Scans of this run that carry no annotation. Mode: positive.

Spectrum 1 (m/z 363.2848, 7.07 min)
Minor (<10%) at m/z 89.8850; 175.1088; 190.0916; 246.9929; 252.0503; 285.1343; 299.1916; 317.1898; 322.9721; 335.2238; 336.8982; 339.2097; 361.3648.
Major (>30%) at m/z 363.2854.

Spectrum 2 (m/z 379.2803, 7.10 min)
Minor (<10%) at m/z 89.0593; 121.0309; 133.9792; 151.9774; 343.1841; 349.2318; 361.1987; 368.2130; 376.7596; 377.3622.
Moderate (10-30%) at m/z 118.0883; 184.0697; 377.2704.
Major (>30%) at m/z 379.2818.

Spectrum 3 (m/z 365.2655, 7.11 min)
Minor (<10%) at m/z 93.0715; 107.0840; 151.1000; 174.0525; 182.0892; 193.1647; 268.1127; 284.0166; 294.1770; 305.2084; 363.1653.
Moderate (10-30%) at m/z 184.0723; 363.2992.
Major (>30%) at m/z 365.2650.

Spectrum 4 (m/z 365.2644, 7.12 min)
Minor (<10%) at m/z 83.0152; 86.0968; 89.0577; 95.0899; 121.0802; 192.0764; 217.0269; 305.2137; 324.3330; 329.2912; 332.0370; 337.2020; 347.3087.
Major (>30%) at m/z 365.2632.

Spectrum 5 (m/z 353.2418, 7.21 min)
Minor (<10%) at m/z 97.0988; 117.0772; 123.0804; 150.0623; 179.1277; 241.0796; 257.2654; 309.1741; 310.3065; 313.2831.
Moderate (10-30%) at m/z 184.0730; 337.1922.
Major (>30%) at m/z 118.0870; 353.2428.

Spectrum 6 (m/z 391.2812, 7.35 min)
Minor (<10%) at m/z 86.0976; 111.0696; 149.0191; 155.0097; 239.0334; 269.9989; 279.2002; 325.1914; 337.0967; 351.1978; 363.2177; 365.2378.
Moderate (10-30%) at m/z 345.2069.
Major (>30%) at m/z 391.2781.

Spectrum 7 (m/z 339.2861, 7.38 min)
Minor (<10%) at m/z 76.0436; 126.0897; 133.9693; 146.0011; 149.0148; 153.1559; 211.0723; 239.0108; 264.2073; 280.1219; 337.2548.
Moderate (10-30%) at m/z 337.0556.
Major (>30%) at m/z 337.1027; 339.2837.

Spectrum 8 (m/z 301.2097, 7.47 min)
Minor (<10%) at m/z 101.0983; 117.0921; 157.1844; 159.1145; 238.2240; 239.2362; 240.2365; 257.2014; 257.2456; 259.2551; 276.2602; 277.2775.
Moderate (10-30%) at m/z 258.2495.
Major (>30%) at m/z 301.2103.

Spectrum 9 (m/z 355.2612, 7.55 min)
Moderate (10-30%) at m/z 80.0500; 83.0873; 95.0167; 97.1051; 167.1283; 167.1734; 184.0727; 195.1438; 309.3084; 332.2980; 353.1709; 353.2692.
Major (>30%) at m/z 331.3072; 355.2600.

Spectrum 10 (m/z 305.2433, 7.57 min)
Minor (<10%) at m/z 135.1186; 161.1356; 195.1337; 209.1464; 221.1891; 231.0866; 251.2086; 271.2178; 289.2402; 303.2927.
Major (>30%) at m/z 305.2411.

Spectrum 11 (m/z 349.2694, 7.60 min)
Minor (<10%) at m/z 184.0702; 252.0708; 259.9877; 278.0300; 303.2210; 305.9312; 306.2777; 329.2227; 329.2813; 330.2097; 331.1960; 343.2662; 347.1822.
Major (>30%) at m/z 349.2698.

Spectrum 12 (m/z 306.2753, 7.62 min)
Minor (<10%) at m/z 82.9490; 95.0886; 113.0493; 121.1007; 151.1483; 153.1626; 193.1464; 197.0917; 247.0895; 274.0547; 289.1957; 289.2532; 304.1299.
Major (>30%) at m/z 306.2738.

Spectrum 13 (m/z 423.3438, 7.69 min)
Minor (<10%) at m/z 86.0968; 101.0747; 117.0802; 123.1165; 135.1113; 173.0116; 189.1671; 223.0793; 241.0869; 322.1399; 421.2255; 421.2905.
Moderate (10-30%) at m/z 132.0980.
Major (>30%) at m/z 423.3458.

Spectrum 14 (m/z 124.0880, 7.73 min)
Minor (<10%) at m/z 102.9579; 116.9553.
Major (>30%) at m/z 124.0878.

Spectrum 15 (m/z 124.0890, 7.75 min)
Minor (<10%) at m/z 116.9778.
Moderate (10-30%) at m/z 83.0592.
Major (>30%) at m/z 124.0881.

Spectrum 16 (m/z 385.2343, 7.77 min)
Minor (<10%) at m/z 119.0908; 204.1800; 213.0657; 218.9360; 236.9960; 240.9833; 290.2960; 327.2159; 338.2529; 383.2679; 383.3362.
Moderate (10-30%) at m/z 133.1043; 383.3076.
Major (>30%) at m/z 385.2343.

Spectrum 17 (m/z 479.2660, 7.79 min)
Minor (<10%) at m/z 106.0496; 116.0707; 149.0603; 202.0894; 247.0610; 299.0305; 339.2762; 354.3099; 410.7578; 436.9769; 465.6827; 476.3861; 477.3015.
Major (>30%) at m/z 479.2673.

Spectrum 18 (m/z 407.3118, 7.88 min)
Minor (<10%) at m/z 86.0991; 95.0890; 125.0029; 155.0079; 184.0728; 220.9058; 339.2289; 346.2362; 355.7480; 360.2993; 388.2988; 405.2822; 405.3743.
Major (>30%) at m/z 407.3116.

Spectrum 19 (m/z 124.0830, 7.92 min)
Minor (<10%) at m/z 101.9506; 107.0640; 108.9604.
Major (>30%) at m/z 124.0864.

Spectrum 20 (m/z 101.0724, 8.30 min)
Moderate (10-30%) at m/z 98.0089.
Major (>30%) at m/z 101.0715.

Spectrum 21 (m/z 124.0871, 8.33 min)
Minor (<10%) at m/z 84.0584.
Major (>30%) at m/z 124.0856.

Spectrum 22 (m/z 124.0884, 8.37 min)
Minor (<10%) at m/z 83.0613; 116.9729.
Major (>30%) at m/z 124.0870.

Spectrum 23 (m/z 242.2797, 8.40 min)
Minor (<10%) at m/z 83.0901; 119.9754; 158.9704; 240.2002.
Major (>30%) at m/z 242.2829.

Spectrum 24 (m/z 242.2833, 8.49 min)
Minor (<10%) at m/z 90.9777; 116.9718; 163.1237; 199.0488; 216.1207; 217.9716; 228.8868.
Moderate (10-30%) at m/z 85.1008; 173.0401; 183.0764.
Major (>30%) at m/z 242.2797.

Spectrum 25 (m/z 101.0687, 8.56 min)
Minor (<10%) at m/z 89.0022; 99.5140.
Major (>30%) at m/z 101.0715.

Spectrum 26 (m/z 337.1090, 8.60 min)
Major (>30%) at m/z 83.0883; 125.1331; 128.0802; 147.9818; 152.0939; 170.0818; 174.8051; 235.9183; 249.2587; 265.1778; 269.7021; 296.3222; 335.2239; 335.3142.

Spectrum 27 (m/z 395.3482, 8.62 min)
Minor (<10%) at m/z 80.9520; 85.1021; 114.1313; 124.1152; 153.0765; 159.1146; 184.9000; 204.1642; 232.0737; 308.8976; 337.1979; 393.4210.
Moderate (10-30%) at m/z 158.9629.
Major (>30%) at m/z 395.3484.

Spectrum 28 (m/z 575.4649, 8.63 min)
Minor (<10%) at m/z 122.1052; 184.8913; 301.1575; 401.2363; 521.2747; 530.2093; 531.7129; 559.1905; 572.5250; 573.3643.
Moderate (10-30%) at m/z 295.2229; 435.3033; 573.4966.
Major (>30%) at m/z 575.4635.

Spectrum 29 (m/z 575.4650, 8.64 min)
Minor (<10%) at m/z 239.9933; 295.2235; 296.2392; 321.2355; 346.7806; 482.7614; 539.3286; 555.5129; 571.3453; 572.0561; 572.5335; 573.3569; 573.4894.
Major (>30%) at m/z 575.4651.

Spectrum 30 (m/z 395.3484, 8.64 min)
Minor (<10%) at m/z 106.9596; 168.0487; 182.8900; 184.1240; 226.9534; 264.2676; 299.1149; 352.3504; 372.2013; 393.2069.
Moderate (10-30%) at m/z 90.9787; 158.9640; 185.8877.
Major (>30%) at m/z 395.3461.

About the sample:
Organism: Homo sapiens
Mass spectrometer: impact
Study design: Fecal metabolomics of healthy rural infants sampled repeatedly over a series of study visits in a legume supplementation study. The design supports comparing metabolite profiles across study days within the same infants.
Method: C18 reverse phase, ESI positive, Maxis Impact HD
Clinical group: healthy
Material: feces
Extract: ethanol-water (9:1)
Time: day 12
Study: Malawi Legume Study
